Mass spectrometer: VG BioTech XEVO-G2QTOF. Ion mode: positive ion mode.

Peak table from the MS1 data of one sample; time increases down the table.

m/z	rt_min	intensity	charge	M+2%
346.098	7.76	1.5e2	-	-
281.250	7.76	1.4e2	-	-
324.092	7.78	2.1e2	-	-
308.615	7.78	1.4e2	-	-
251.198	7.78	2.0e2	-	-
527.197	7.79	2.3e2	-	-
186.955	7.79	1.3e2	-	-
90.507	7.82	2.3e2	-	-
495.231	7.82	2.4e2	-	-
251.202	7.82	1.6e2	-	-
181.158	7.82	1.3e2	-	-
223.987	7.83	1.4e2	-	-
648.214	7.83	2.8e2	-	-
184.985	7.84	4.3e2	-	-
281.245	7.84	1.7e2	-	-
156.989	7.84	1.9e2	-	-
449.237	7.85	1.4e2	-	-
449.100	7.85	1.4e2	-	-
213.183	7.85	1.7e2	-	-
149.929	7.86	1.5e2	-	-
565.226	7.86	1.3e2	-	-
158.961	7.87	4.7e2	-	-
147.931	7.87	1.4e2	-	-
449.106	7.87	1.9e2	-	-
110.020	7.88	2.2e2	-	-
281.245	7.88	2.0e2	-	-
90.504	7.88	1.6e2	-	-
319.294	7.88	1.3e2	-	-
142.120	7.88	2.1e2	-	-
512.203	7.89	2.8e2	-	-
269.214	7.89	2.1e2	-	-
91.503	7.89	1.9e2	-	-
171.137	7.89	1.4e2	-	-
648.203	7.90	2.4e2	-	-
188.958	7.90	1.8e2	-	-
163.038	7.90	4.7e2	-	-
509.179	7.90	2.0e2	-	-
279.228	7.90	1.4e2	-	-
160.096	7.91	1.7e2	-	-
223.990	7.91	1.9e2	-	-
355.102	7.91	1.7e2	-	-
158.960	7.92	3.6e2	-	-
437.230	7.92	1.4e2	-	-
527.190	7.92	2.4e2	-	-
141.983	7.92	1.8e2	-	-
148.058	7.92	1.4e2	-	-
281.248	7.93	2.2e2	-	-
169.976	7.93	1.5e2	-	-
199.986	7.93	1.3e2	-	-
295.224	7.93	1.3e2	-	-
251.199	7.93	2.0e2	-	-
199.167	7.93	1.6e2	-	-
467.240	7.94	1.7e2	-	-
139.987	7.94	3.1e2	-	-
142.125	7.94	1.5e2	-	-
158.002	7.94	5.7e2	-	-
190.959	7.95	1.8e2	-	-
156.991	7.95	1.7e2	-	-
130.050	7.96	1.9e2	-	-
213.180	7.96	1.6e2	-	-
512.193	7.96	1.3e2	-	-
648.213	7.99	2.9e2	-	-
90.503	7.99	2.0e2	-	-
186.981	7.99	1.8e2	-	-
281.246	7.99	1.7e2	-	-
223.985	7.99	2.4e2	-	-
188.957	8.00	1.8e2	-	-
91.502	8.00	1.4e2	-	-
112.520	8.00	1.4e2	-	-
184.983	8.00	4.0e2	-	-
147.928	8.00	1.6e2	-	-
269.212	8.00	1.6e2	-	-
213.186	8.00	1.4e2	-	-
153.125	8.01	1.4e2	-	-
130.965	8.02	1.4e2	-	-
295.225	8.02	2.4e2	-	-
227.201	8.02	1.3e2	-	-
449.103	8.02	2.1e2	-	-
111.521	8.03	2.9e2	-	-
131.532	8.03	1.8e2	-	-
190.959	8.03	1.7e2	-	-
110.019	8.03	2.4e2	-	-
186.978	8.03	1.9e2	-	-
495.242	8.04	3.2e2	-	-
112.520	8.04	1.3e2	-	-
90.509	8.04	2.3e2	-	-
355.101	8.04	1.8e2	-	-
141.984	8.04	1.2e2	-	-
158.962	8.05	3.3e2	-	-
149.931	8.05	1.7e2	-	-
139.995	8.06	1.5e2	-	-
211.172	8.06	1.3e2	-	-
139.987	8.06	2.8e2	-	-
110.017	8.06	1.8e2	-	-
281.248	8.07	3.5e2	1	-
279.228	8.07	1.5e2	-	-
223.991	8.07	1.8e2	-	-
527.204	8.07	1.6e2	-	-
111.525	8.07	1.5e2	-	-
186.954	8.07	1.2e2	-	-
